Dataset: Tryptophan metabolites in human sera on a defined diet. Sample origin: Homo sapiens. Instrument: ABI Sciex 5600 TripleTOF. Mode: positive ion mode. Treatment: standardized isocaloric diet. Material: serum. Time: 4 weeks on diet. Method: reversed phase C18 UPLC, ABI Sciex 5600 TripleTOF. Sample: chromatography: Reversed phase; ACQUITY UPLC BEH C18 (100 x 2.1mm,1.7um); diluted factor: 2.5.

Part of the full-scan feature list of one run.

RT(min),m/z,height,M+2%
9.93,255.257,6.6e1,-
9.93,121.075,5.7e1,-
9.93,86.102,5.5e1,-
9.97,269.203,4.3e2,-
9.97,331.246,4.0e2,-
9.97,226.204,2.7e2,-
9.97,135.092,2.3e2,-
9.97,107.094,2.0e2,-
9.97,313.183,1.6e2,-
9.97,247.120,1.5e2,-
10.01,153.106,3.6e2,-
10.01,157.137,2.7e2,-
10.01,97.108,2.1e2,-
10.01,203.149,1.4e2,-
10.01,73.950,1.1e2,-
10.01,79.005,7.6e1,-
10.04,135.129,6.2e2,-
10.04,315.215,3.9e2,-
10.04,413.228,3.9e2,-
10.04,181.141,2.6e2,-
10.04,223.192,1.9e2,-
10.04,97.072,8.4e1,-
10.04,138.000,5.0e1,-
10.08,329.231,6.4e2,-
10.08,234.007,1.2e2,-
10.08,155.018,1.2e2,-
10.08,144.079,1.0e2,-
10.08,209.102,9.5e1,-
10.08,93.077,9.1e1,-
10.08,102.021,8.2e1,-
10.08,125.997,8.1e1,-
10.08,153.070,7.0e1,-
10.08,81.943,5.9e1,-
10.12,236.192,2.0e2,-
10.12,261.158,1.5e2,-
10.12,394.322,1.3e2,-
10.12,253.208,8.0e1,-
10.16,441.260,3.4e2,-
10.16,267.188,2.5e2,-
10.16,199.117,2.0e2,-
10.16,201.097,1.6e2,-
10.16,241.135,1.6e2,-
10.16,103.964,1.3e2,-
10.16,209.178,1.2e2,-
10.16,229.143,9.1e1,-
10.16,172.008,7.9e1,-
10.16,186.004,7.5e1,-
10.20,193.142,4.8e2,-
10.20,172.150,3.0e2,-
10.20,222.170,1.0e2,-
10.20,74.065,9.1e1,-
10.20,267.151,8.0e1,-
10.20,158.096,6.0e1,-
10.20,100.939,4.2e1,-
10.24,197.137,2.5e2,-
10.24,300.177,2.0e2,-
10.24,249.137,1.9e2,-
10.24,477.360,1.7e2,-
10.24,195.121,9.4e1,-
10.27,293.170,2.1e2,-
10.27,69.049,2.1e2,-
10.27,366.269,1.8e2,-
10.27,221.138,1.6e2,-
10.27,277.174,1.4e2,-
10.27,392.333,1.2e2,-
10.27,336.167,1.1e2,-
10.27,225.171,1.0e2,-
10.27,212.188,7.3e1,-
10.27,171.166,7.2e1,-
10.31,124.976,7.2e2,-
10.31,375.278,5.3e2,-
10.31,307.187,4.2e2,-
10.31,374.268,4.0e2,-
10.31,190.952,3.8e2,-
10.31,299.172,3.7e2,-
10.31,287.219,3.3e2,-
10.31,305.191,3.0e2,-
10.31,181.103,2.9e2,-
10.31,159.979,2.6e2,-
10.31,169.102,2.6e2,-
10.31,142.979,2.5e2,-
10.31,152.090,2.3e2,-
10.31,94.072,2.2e2,-
10.31,132.016,2.1e2,-
10.31,90.514,2.1e2,-
10.31,157.980,1.9e2,-
10.31,138.993,1.6e2,-
10.31,126.066,1.5e2,-
10.31,225.984,1.4e2,-
10.31,104.017,1.3e2,-
10.31,339.218,1.3e2,-
10.31,186.239,1.2e2,-
10.31,115.101,1.2e2,-
10.31,113.045,1.2e2,-
10.31,297.197,1.2e2,-
10.31,144.116,1.1e2,-
10.31,143.048,1.1e2,-
10.31,137.074,1.1e2,-
10.31,102.963,9.3e1,-
10.31,91.512,8.8e1,-
10.35,273.200,7.4e2,-
10.35,80.055,4.5e2,-
10.35,334.274,3.1e2,-
10.35,84.003,2.0e2,-
10.35,123.091,1.3e2,-
10.35,326.119,9.2e1,-
10.35,131.979,8.6e1,-
10.35,68.998,5.7e1,-
10.39,330.303,6.8e2,-
10.39,147.129,6.2e2,-
10.39,97.974,5.1e2,-
10.39,259.267,4.9e2,-
10.39,123.110,4.5e2,-
10.39,276.262,4.5e2,-
10.39,119.097,4.5e2,-
10.39,99.957,4.1e2,-
10.39,213.133,4.0e2,-
10.39,121.111,3.7e2,-
10.39,294.276,3.5e2,-
10.39,156.981,3.4e2,-
10.39,125.976,3.1e2,-
10.39,193.103,2.8e2,-
10.39,69.998,2.3e2,-
10.39,84.050,1.9e2,-
10.39,116.985,1.5e2,-
10.39,269.163,1.1e2,-
10.39,167.160,8.8e1,-
10.39,104.078,6.9e1,-
10.43,95.092,6.0e2,-
10.43,158.015,4.8e2,-
10.43,252.162,3.2e2,-
10.43,129.065,2.6e2,-
10.43,81.075,1.8e2,-
10.43,133.113,1.5e2,-
10.43,136.125,1.4e2,-
10.43,101.067,1.3e2,-
10.43,83.055,1.0e2,-
10.43,111.053,9.5e1,-
10.47,247.158,6.7e2,-
10.47,207.159,2.2e2,-
10.47,135.130,2.2e2,-
10.47,137.145,2.0e2,-
10.47,145.061,1.6e2,-
10.47,397.275,1.5e2,-
10.47,315.220,1.5e2,-
10.47,251.192,1.2e2,-
10.47,182.980,1.0e2,-
10.47,127.085,8.8e1,-
10.47,105.078,8.2e1,-
10.50,253.169,3.8e2,-
10.50,309.203,3.6e2,-
10.50,253.211,1.4e2,-
10.50,209.175,1.2e2,-
10.54,122.107,6.4e2,-
10.54,225.135,5.1e2,-
10.54,128.962,4.3e2,-
10.54,236.965,3.0e2,-
10.54,413.316,3.0e2,-
10.54,351.220,2.6e2,-
10.54,239.153,2.1e2,-
10.54,234.117,1.9e2,-
10.54,239.261,1.6e2,-
10.54,291.190,1.6e2,-
10.54,145.967,1.4e2,-
10.54,163.091,1.4e2,-
10.54,141.004,1.4e2,-
10.54,161.113,1.3e2,-
10.54,249.175,1.2e2,-
10.54,140.000,1.1e2,-
10.54,395.377,1.0e2,-
10.54,367.214,1.0e2,-
10.54,309.168,8.2e1,-
10.54,73.950,6.3e1,-
10.58,274.121,1.5e2,-
10.62,417.296,2.6e2,-
10.62,183.156,2.3e2,-
10.62,364.252,2.1e2,-
10.62,323.189,1.7e2,-
10.62,195.120,1.7e2,-
10.62,311.182,1.6e2,-
10.62,123.126,1.5e2,-
10.62,169.140,1.5e2,-
10.62,171.098,1.3e2,-
10.62,241.132,1.3e2,-
10.62,351.345,1.3e2,-
10.62,138.989,1.1e2,-
10.62,177.108,1.1e2,-
10.62,219.160,1.0e2,-
10.62,381.322,8.8e1,-
10.62,301.110,7.7e1,-
10.62,174.097,7.4e1,-
10.62,243.910,5.8e1,-
10.66,279.189,5.0e2,-
10.66,268.137,1.9e2,-
10.66,310.271,1.5e2,-
10.66,187.079,1.0e2,-
10.66,465.496,9.9e1,-
10.66,209.137,9.2e1,-
10.70,352.287,6.7e2,-
10.70,321.204,5.1e2,-
10.70,341.134,2.7e2,-
10.70,241.279,1.9e2,-
10.70,225.102,1.3e2,-
10.70,165.145,9.1e1,-
10.73,413.266,3.4e2,-
10.73,306.240,2.8e2,-
10.73,335.258,1.9e2,-
10.73,261.169,1.5e2,-
10.73,453.261,1.4e2,-
10.77,229.167,5.9e2,-
10.77,352.351,5.5e2,-
10.77,219.197,5.0e2,-
10.77,261.139,4.8e2,-
10.77,461.330,4.3e2,-
10.77,300.179,4.2e2,-
10.77,129.080,3.8e2,-
10.77,117.969,3.6e2,-
10.77,220.204,3.6e2,-
10.77,99.977,3.4e2,-
10.77,296.188,3.2e2,-
10.77,127.050,1.8e2,-
10.77,281.204,1.3e2,-
10.81,153.105,5.4e2,-
10.81,107.094,5.4e2,-
10.81,135.092,4.6e2,-
10.85,383.249,6.8e2,-
10.85,355.153,1.8e2,-
10.89,350.271,4.9e2,-
10.89,223.118,4.5e2,-
10.89,250.206,4.4e2,-
10.89,97.974,3.5e2,-
10.89,338.241,3.4e2,-
10.89,237.174,3.2e2,-
10.89,194.137,3.0e2,-
10.89,163.127,2.7e2,-
10.89,366.269,2.5e2,-
10.89,155.122,2.3e2,-
10.89,331.251,2.1e2,-
10.89,387.284,1.3e2,-
10.89,110.969,7.6e1,-
10.89,158.018,7.2e1,-
10.93,267.187,3.2e2,-
10.93,213.170,2.4e2,-
10.93,392.334,2.3e2,-
10.93,293.206,1.9e2,-
10.93,179.124,1.2e2,-
10.93,157.980,9.1e1,-
11.00,397.269,6.5e2,-
11.00,329.233,4.7e2,-
11.00,345.265,4.4e2,-
11.00,279.189,4.2e2,-
11.00,353.275,2.8e2,-
11.00,249.137,1.6e2,-
11.00,169.102,1.2e2,-
11.00,223.156,9.7e1,-
11.04,227.152,2.7e2,-
11.04,61.011,1.1e2,-
11.04,123.126,1.0e2,-
11.04,129.065,9.7e1,-
11.08,373.318,7.3e2,-
11.08,319.187,6.6e2,-
11.08,153.142,3.7e2,-
11.08,172.151,3.0e2,-
11.08,135.129,2.6e2,-
11.08,209.104,1.8e2,-
11.08,292.260,6.4e1,-
11.19,262.206,4.5e2,-
11.23,277.172,5.9e2,-
11.23,208.965,1.9e2,-
11.23,187.078,1.4e2,-
11.23,302.177,9.9e1,-
11.23,125.975,9.2e1,-
11.23,425.267,8.1e1,-
11.23,155.017,7.9e1,-
11.31,389.298,6.9e2,-
11.31,335.164,6.6e2,-
11.31,217.129,5.0e2,-
11.31,80.055,4.4e2,-
11.31,345.264,3.9e2,-
11.31,235.158,3.6e2,-
11.31,118.096,3.0e2,-
11.31,209.138,2.8e2,-
11.31,293.168,2.7e2,-
11.31,61.043,2.6e2,-
11.31,367.312,2.1e2,-
11.31,271.183,2.1e2,-
11.31,143.972,1.9e2,-
11.31,190.953,1.6e2,-
11.31,79.026,1.4e2,-
11.31,72.942,1.3e2,-
11.31,94.973,1.1e2,-
11.31,221.140,1.1e2,-
11.31,209.175,1.1e2,-
11.31,363.220,1.1e2,-
11.31,142.979,1.0e2,-
11.31,157.982,9.9e1,-
11.31,172.994,9.5e1,-
11.31,183.157,8.4e1,-
11.31,351.344,8.2e1,-
11.31,230.170,7.8e1,-
11.31,138.991,7.7e1,-
11.31,110.069,7.7e1,-
11.31,103.964,7.6e1,-
11.31,123.109,7.4e1,-
11.35,124.976,5.9e2,-
11.35,207.159,4.5e2,-
11.35,145.943,3.4e2,-
11.35,114.982,2.2e2,-
11.35,97.962,2.2e2,-
11.35,130.099,1.5e2,-
11.35,100.083,5.9e1,-
11.39,343.251,7.1e2,-
11.39,309.204,5.6e2,-
11.39,269.205,2.3e2,-
11.39,100.964,2.2e2,-
11.39,107.094,1.6e2,-
11.39,135.092,1.5e2,-
11.39,245.105,1.2e2,-
11.39,123.063,1.2e2,-
11.39,276.264,1.1e2,-
11.39,113.044,6.3e1,-
11.39,271.294,5.4e1,-
11.42,149.038,7.1e2,-
11.42,128.961,6.2e2,-
11.42,348.254,5.7e2,-
11.42,117.945,5.5e2,-
11.42,358.325,5.2e2,-
11.42,130.061,4.3e2,-
11.42,195.933,3.8e2,-
11.42,109.109,2.8e2,-
11.42,90.514,2.6e2,-
11.42,147.128,2.5e2,-
11.42,129.080,2.3e2,-
11.46,367.252,2.1e2,-
11.46,367.216,1.2e2,-
11.46,327.117,1.1e2,-
11.54,427.283,5.2e2,-
11.54,387.282,5.1e2,-
11.54,416.264,2.4e2,-
11.54,419.279,1.8e2,-
11.54,467.284,6.9e1,-
11.58,477.359,5.1e2,-
11.58,279.125,3.6e2,-
11.58,433.329,3.4e2,-
11.58,472.196,2.9e2,-
11.58,350.296,2.3e2,-
11.58,226.204,2.2e2,-
11.58,384.342,2.1e2,-
11.58,307.189,2.0e2,-
11.58,453.264,1.7e2,-
11.58,209.102,1.5e2,-
11.58,268.134,1.5e2,-
11.58,223.157,1.4e2,-
11.58,345.248,1.4e2,-
11.58,191.126,1.4e2,-
11.58,409.269,1.3e2,-
11.58,307.227,9.3e1,-
11.62,334.272,7.0e2,-
11.62,332.258,4.6e2,-
11.62,210.113,1.7e2,-
11.62,323.219,1.6e2,-
11.62,333.201,1.4e2,-
11.62,395.377,1.1e2,-
11.62,270.309,1.0e2,-
11.65,186.975,3.3e2,-
11.65,171.119,3.2e2,-
11.65,170.135,3.0e2,-
11.65,176.169,2.7e2,-
11.65,234.117,2.3e2,-
11.65,237.136,1.7e2,-
11.65,94.073,1.6e2,-
11.65,127.051,1.4e2,-
11.69,175.165,6.8e2,-
11.69,401.301,4.6e2,-
11.69,153.142,3.9e2,-
11.69,442.302,3.5e2,-
11.69,135.129,2.1e2,-
11.69,371.145,1.9e2,-
11.69,95.092,1.8e2,-
11.69,312.287,1.5e2,-
11.69,241.207,1.5e2,-
11.69,222.173,8.8e1,-
11.69,85.001,8.1e1,-
11.69,81.076,8.1e1,-
11.77,371.228,6.8e2,-
11.77,350.271,6.2e2,-
11.77,207.159,4.2e2,-
11.77,244.218,2.5e2,-
11.77,363.222,7.7e1,-
11.81,295.185,7.0e2,-
11.81,353.286,6.3e2,-
11.81,421.357,6.3e2,-
11.81,98.969,6.0e2,-
11.81,194.136,5.6e2,-
11.81,278.279,5.2e2,-
11.81,239.114,5.2e2,-
11.81,455.322,4.0e2,-
11.81,381.357,3.8e2,-
11.81,195.123,3.2e2,-
11.81,393.343,2.9e2,-
